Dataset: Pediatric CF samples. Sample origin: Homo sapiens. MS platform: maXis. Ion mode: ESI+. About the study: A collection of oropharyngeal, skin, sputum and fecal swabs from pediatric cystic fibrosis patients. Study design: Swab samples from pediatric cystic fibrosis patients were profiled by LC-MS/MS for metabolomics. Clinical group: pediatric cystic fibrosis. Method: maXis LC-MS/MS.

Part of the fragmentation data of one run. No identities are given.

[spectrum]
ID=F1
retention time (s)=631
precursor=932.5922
m/e,int
347.0118,7
349.0183,7
393.0071,29
395.0227,62
396.0230,13
411.0190,22
413.0354,100
414.0399,16
451.0883,11
467.0854,17
469.0974,72
470.0999,17
477.1332,7
523.1399,7
525.1599,68
526.1606,33
579.2028,8
581.2220,27
599.2308,6
655.2885,27
656.3013,10
657.2936,8
711.3553,19
765.4027,6
841.4892,29
842.5162,10
843.5171,7
930.6598,7

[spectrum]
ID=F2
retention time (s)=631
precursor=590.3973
m/e,int
108.0913,7
117.0922,16
157.1207,9
197.1142,11
233.1736,10
307.1857,15
342.2213,10
380.2538,10
387.2346,10
389.2514,27
390.2554,8
400.2541,8
409.2697,11
437.7859,8
438.2834,16
445.2694,17
447.2941,24
466.3018,8
467.3044,13
503.3158,15
505.3277,9
506.3305,9
563.3932,11
574.9204,8
587.4258,11
587.5466,49
588.5399,20
590.3975,100

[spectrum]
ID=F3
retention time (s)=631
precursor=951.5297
m/e,int
151.1281,4
166.1251,5
191.1011,4
197.1210,5
203.0578,4
227.1250,4
227.2055,5
233.1817,5
281.0367,4
309.2914,7
311.7137,4
313.0580,4
317.1762,4
323.2443,4
505.3523,5
547.3503,4
588.4230,4
639.4431,4
652.3312,4
779.5800,4
781.3941,4
873.5984,10
874.1168,4
947.6745,4
949.5470,21
949.7011,10
949.7592,4
951.5261,100

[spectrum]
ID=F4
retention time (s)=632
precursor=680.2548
m/e,int
109.0992,2
337.1017,40
338.1084,9
365.1347,100
366.1404,17
367.1429,2
383.2365,5
493.3823,3
677.4552,3
677.5190,2
678.5289,2

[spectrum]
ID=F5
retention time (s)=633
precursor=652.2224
m/e,int
337.1023,100
338.1070,23
361.2342,2
649.5017,3

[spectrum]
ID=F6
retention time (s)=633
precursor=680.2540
m/e,int
151.1054,3
199.1664,4
337.1030,37
338.1054,12
365.1336,100
366.1396,22
399.3062,2
493.3832,2
677.4830,5
677.5374,3
678.4637,5
678.5413,3
678.6135,3

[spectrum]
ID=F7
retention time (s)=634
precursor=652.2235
m/e,int
95.0836,2
337.1033,100
337.1990,2
338.1061,18
339.1088,3
361.2386,4
411.3595,4
649.5011,2

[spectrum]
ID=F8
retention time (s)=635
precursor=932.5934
m/e,int
159.1157,5
169.1270,5
395.0217,83
395.0769,5
396.0278,7
397.0302,6
413.0321,75
414.0380,14
415.0424,12
431.0445,9
451.0993,8
467.0808,7
469.0966,100
471.1010,5
496.8424,4
523.1478,5
525.1586,59
526.1622,15
581.2194,22
599.2482,5
655.2939,19
709.3522,7
711.3643,25
712.3646,12
841.4851,11
842.4956,8
929.6585,8
930.6746,9

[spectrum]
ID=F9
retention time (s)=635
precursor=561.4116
m/e,int
105.0669,4
131.0869,4
134.1096,4
145.1083,6
151.0119,4
181.1268,4
189.0453,4
199.1451,4
203.1799,4
215.1025,4
249.1130,7
249.1472,4
275.1224,11
275.1617,6
282.2911,5
291.2023,4
298.3030,4
303.1543,4
303.1914,8
323.9781,4
337.0999,6
365.1229,4
382.1179,5
547.3915,4
559.4021,11
559.5186,47
559.5662,9
561.4088,100

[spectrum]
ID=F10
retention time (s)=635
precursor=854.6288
m/e,int
87.0449,11
115.0769,11
117.0910,33
122.0861,8
157.1244,8
175.1360,25
177.1141,8
203.1303,9
233.1759,11
261.1681,8
307.2606,11
417.2451,17
447.2929,8
487.3254,9
494.3450,8
505.3466,8
563.3631,8
564.3827,8
583.8935,12
591.3622,11
621.4268,9
621.4539,8
622.4172,9
737.4956,10
851.6007,19
852.6340,12
852.7057,10
854.6339,100

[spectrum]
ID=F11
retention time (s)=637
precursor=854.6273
m/e,int
117.0835,9
157.1229,20
159.1358,14
169.1205,11
175.1358,19
186.1201,10
215.1684,15
222.1420,10
229.1376,10
233.1736,12
245.1521,10
252.1935,10
291.2040,11
293.2080,12
342.7448,9
389.2806,21
399.2549,11
415.2564,9
558.4103,9
631.4127,10
843.1478,9
848.0586,9
850.6841,10
851.7066,9
852.5258,12
852.5939,12
852.7117,16
854.6290,100

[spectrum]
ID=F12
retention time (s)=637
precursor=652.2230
m/e,int
337.1028,100
338.1062,20
361.2371,2

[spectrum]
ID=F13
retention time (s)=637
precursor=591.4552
m/e,int
158.9662,9
165.0872,8
175.0701,12
182.1233,7
187.1451,8
199.1685,23
305.1732,16
307.1879,100
308.1898,18
309.2014,8
319.1880,10
337.0943,10
389.2476,21
409.7831,7
447.3007,18
467.8113,16
496.8333,9
505.3362,9
506.3351,10
525.8480,8
545.8680,8
563.3723,11
564.3828,10
584.4028,10
588.5532,17
589.4393,23
589.5447,17
591.4531,32

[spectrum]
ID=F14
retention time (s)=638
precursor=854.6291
m/e,int
87.0444,19
115.0741,16
117.0916,31
148.9437,12
157.1241,24
173.1193,12
175.1330,22
215.1415,13
261.1593,17
273.1996,15
279.1749,11
307.2650,15
389.2458,12
407.2825,11
417.2372,35
447.3003,12
475.2859,24
528.3481,12
563.3794,14
621.4196,16
649.4113,19
680.5185,11
737.4821,12
760.5421,12
851.6613,14
851.7333,11
852.6379,14
854.6318,100

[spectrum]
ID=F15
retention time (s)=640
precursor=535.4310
m/e,int
81.0701,11
85.0682,9
87.9817,10
107.0872,7
123.0813,9
161.1338,7
173.1005,10
185.1530,23
218.1587,9
223.1273,32
224.1319,6
225.1420,9
227.1977,17
235.1293,11
265.2414,10
279.1891,7
281.2714,12
282.2795,100
283.2802,12
283.7936,6
284.8156,8
299.3112,11
310.3057,6
339.7602,5
418.3466,5
533.4102,27
535.4329,29

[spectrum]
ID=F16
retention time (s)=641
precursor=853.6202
m/e,int
99.0801,41
115.0749,50
117.0919,46
135.1183,26
137.1120,33
153.1295,32
157.1257,31
175.1292,37
186.1247,53
215.1636,39
233.1711,56
307.2640,79
308.2612,44
313.7208,35
316.7106,38
360.9539,30
375.9445,32
395.2652,28
407.3108,46
514.8481,27
541.3918,27
553.4220,31
850.5930,50
850.6859,100
851.5692,56
851.6194,41
851.6892,91
853.6272,50

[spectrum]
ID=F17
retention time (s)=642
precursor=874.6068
m/e,int
99.0788,26
115.0782,25
175.1344,37
233.1768,71
236.1647,16
291.2164,34
302.2076,35
331.2489,30
360.7589,20
445.2776,20
447.3010,43
505.3365,23
559.5201,45
561.4047,17
563.3918,19
621.4227,50
677.4532,19
679.4659,32
737.4990,25
795.5571,17
808.5872,26
871.1171,26
871.6293,100
872.1119,40
872.6419,54
872.7056,18
872.8744,17
874.6157,86

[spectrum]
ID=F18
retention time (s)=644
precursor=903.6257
m/e,int
135.0976,14
157.1199,14
175.1321,27
186.1233,21
206.1378,26
234.1769,13
255.1555,13
273.1854,15
302.2040,45
360.2449,12
389.2460,22
447.2881,27
448.2914,16
505.3321,25
545.3696,14
563.3722,22
621.4259,18
622.4261,14
679.4587,29
737.4984,23
795.5483,17
853.5974,15
899.6854,17
900.1486,61
900.6412,71
901.1589,39
901.6622,53
903.6259,100

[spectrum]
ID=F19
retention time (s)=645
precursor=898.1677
m/e,int
115.0780,23
117.0901,74
157.1232,32
159.1381,22
175.1319,90
186.1238,34
206.1385,20
215.1418,32
215.1593,21
233.1741,100
291.2147,48
307.2592,23
309.2284,17
349.2585,23
360.2503,21
389.2543,27
407.2900,17
447.2957,34
505.3397,22
563.3781,28
621.4218,26
679.4614,30
737.4978,27
795.5375,18
853.5811,18
894.7247,17
895.7261,29
898.1727,73

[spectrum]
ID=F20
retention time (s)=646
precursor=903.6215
m/e,int
99.0817,19
117.0899,18
157.1201,21
175.1312,29
186.1259,20
215.1451,28
233.1748,18
244.1656,45
291.2165,30
302.2029,22
331.2255,22
360.2448,16
389.2504,32
447.2936,24
505.3348,24
563.3753,32
621.4137,21
622.4106,16
679.4572,17
737.4928,37
795.5392,24
853.5787,17
900.1379,78
900.6450,100
901.1476,67
901.6198,28
901.6729,31
903.6252,95

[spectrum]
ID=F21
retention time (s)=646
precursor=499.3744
m/e,int
90.9761,6
91.0410,6
99.0456,7
115.0739,7
119.0787,6
120.0903,7
133.0994,21
145.1027,5
146.0932,5
158.9650,6
215.1052,73
216.1118,5
233.1093,11
243.1343,6
251.0638,8
259.1335,6
261.1154,8
284.2374,6
307.2614,4
342.2990,6
365.1306,22
400.2214,5
435.1110,5
441.3385,6
445.3381,5
496.4162,4
499.3684,100

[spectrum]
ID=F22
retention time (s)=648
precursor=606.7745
m/e,int
115.0732,27
117.0927,61
157.1230,50
175.1316,90
186.1243,31
226.9485,21
233.1758,76
234.1753,17
309.2257,20
319.1917,17
331.2068,28
371.2336,15
381.3465,16
387.2357,15
389.2482,47
395.3614,25
400.7767,16
438.7904,29
447.2880,100
467.3017,21
467.3422,20
467.8027,17
505.3316,77
554.3651,20
561.3549,26
563.3818,76
603.4453,23
604.4395,37

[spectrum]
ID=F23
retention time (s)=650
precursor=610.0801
m/e,int
117.0891,43
157.1222,21
175.1297,28
215.1441,17
226.9572,23
244.1622,26
291.2126,16
292.2181,16
331.2057,59
365.1296,17
371.2435,28
380.2383,34
389.2455,41
390.2484,19
409.7776,16
439.2942,16
447.2916,67
448.2963,18
505.3295,50
506.3260,17
525.3508,23
525.8581,21
563.3788,58
564.3797,20
607.4502,50
607.4882,34
608.5200,17
610.0796,100

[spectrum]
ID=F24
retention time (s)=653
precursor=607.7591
m/e,int
115.0766,13
117.0917,58
157.1053,19
157.1187,25
175.1309,55
186.1225,19
215.1447,19
215.1621,14
233.1729,19
291.2125,17
313.2003,19
331.2056,23
351.2242,13
380.2429,27
389.2487,86
409.2718,18
409.7703,15
438.2826,20
445.2687,13
447.2910,100
448.2891,16
467.3104,17
496.3322,15
503.3098,26
505.3333,68
561.3597,16
563.3762,54
605.4521,21

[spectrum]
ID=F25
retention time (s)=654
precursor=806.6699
m/e,int
141.0912,7
169.1574,6
189.1584,8
227.2072,8
233.2271,7
264.2301,6
279.2227,8
283.1734,6
307.2632,100
308.2614,19
309.2804,8
322.3052,7
323.2569,37
324.1149,6
324.2600,16
336.1969,6
351.2828,7
365.1411,10
649.4258,6
732.5704,6
735.5175,6
745.3525,6
784.8717,8
802.5304,8
803.5544,6
804.5784,11
804.6504,15
806.6697,9

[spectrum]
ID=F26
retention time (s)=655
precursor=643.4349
m/e,int
119.0843,9
149.0606,14
166.0924,9
181.0467,21
207.0650,8
207.1343,13
233.0780,29
235.0908,10
253.0667,35
254.1031,8
283.2721,8
309.1311,10
314.1888,10
314.2743,9
318.3581,9
338.1018,15
339.3142,8
341.2708,9
359.1769,14
361.2115,11
385.2349,29
387.2446,17
389.2267,8
426.3133,8
443.3477,8
505.3370,8
641.4718,51
643.4258,100

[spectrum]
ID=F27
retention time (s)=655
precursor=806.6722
m/e,int
115.0767,6
133.0879,5
135.1178,5
177.1126,9
186.8857,6
189.1666,7
195.1380,5
215.1515,7
281.2071,5
289.2535,7
307.2620,100
308.2646,31
309.2708,6
323.2567,33
324.2616,19
327.1944,6
337.2294,5
365.1283,7
395.3124,5
489.3893,9
549.4282,5
771.6349,8
795.5616,7
802.5323,5
803.5512,8
804.5466,9
804.6640,12
806.6707,14

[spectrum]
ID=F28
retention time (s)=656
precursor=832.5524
m/e,int
103.0590,5
125.0945,4
161.1370,5
171.1025,6
239.1398,5
247.2105,5
267.1181,5
293.2113,10
304.1108,5
400.9548,5
407.2542,5
419.3611,4
439.3544,5
489.3640,5
531.4786,4
547.4122,7
549.4330,8
652.5788,8
733.4732,4
764.5612,100
765.5652,45
766.5568,7
786.5360,12
829.5686,10
829.6272,7
830.0026,4
830.5742,51
830.6407,14

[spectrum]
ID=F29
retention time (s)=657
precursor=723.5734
m/e,int
126.0635,4
151.1174,5
155.1009,5
183.1111,5
191.1833,4
195.1036,8
211.1748,5
215.1866,5
227.1989,5
247.1051,4
255.2407,5
279.2286,4
295.2078,4
308.2693,22
311.2031,5
333.2182,4
337.1065,5
381.0993,4
385.3026,4
397.2716,4
462.3563,5
471.2751,6
587.4579,4
720.4968,5
721.5381,9
721.5643,10
721.6303,7
723.5707,100

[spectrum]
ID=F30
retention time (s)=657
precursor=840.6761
m/e,int
105.0686,6
109.1011,7
115.0729,6
117.0883,6
177.1092,5
215.1936,6
227.2006,100
227.2350,9
231.1308,5
244.1692,8
267.1936,6
285.1830,6
337.1029,10
359.2676,8
365.1396,19
445.3211,5
501.3902,16
527.4013,8
583.4002,7
639.4163,10
643.4389,8
795.5317,6
805.3723,5
836.6168,8
837.5597,9
837.6285,8
838.6285,7
840.6837,27
